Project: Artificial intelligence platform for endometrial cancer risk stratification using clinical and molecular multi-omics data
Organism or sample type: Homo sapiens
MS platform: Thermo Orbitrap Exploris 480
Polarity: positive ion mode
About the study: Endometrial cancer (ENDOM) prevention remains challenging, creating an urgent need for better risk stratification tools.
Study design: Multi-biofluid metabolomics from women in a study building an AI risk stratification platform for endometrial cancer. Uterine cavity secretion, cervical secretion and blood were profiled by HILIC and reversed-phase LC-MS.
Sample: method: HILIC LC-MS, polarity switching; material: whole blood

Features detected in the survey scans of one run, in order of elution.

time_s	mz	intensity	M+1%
364	376.826	8.6e5	-
364	687.727	7.8e5	-
364	631.825	7.7e5	-
364	365.984	7.3e5	-
364	911.705	6.9e5	-
364	1169.559	5.9e5	-
364	868.708	5.8e5	-
364	715.750	5.6e5	-
364	716.750	5.6e5	-
364	1079.638	5.0e5	-
364	84.971	4.9e5	-
364	695.786	3.9e6	24
364	833.698	3.2e6	-
364	891.740	2.5e6	44
364	499.833	2.4e6	-
364	795.763	2.4e6	-
364	653.777	1.5e6	-
364	786.704	1.5e6	-
364	753.828	1.4e6	-
364	931.674	1.4e6	-
364	851.806	1.4e6	-
364	853.804	1.2e6	-
364	1127.629	1.2e6	44
364	820.184	1.1e6	-
364	771.197	1.1e6	-
364	869.172	1.0e6	75
364	821.185	9.7e5	-
364	927.216	9.1e5	-
364	868.174	8.8e5	-
364	461.963	8.3e5	-
364	750.230	8.1e5	-
364	951.782	8.0e5	-
364	1160.642	7.2e5	-
364	947.183	7.1e5	-
364	472.785	5.2e5	-
364	1002.127	4.7e5	-
365	724.802	5.2e6	-
365	167.965	4.7e6	-
365	793.763	3.4e6	-
365	532.845	3.4e6	13
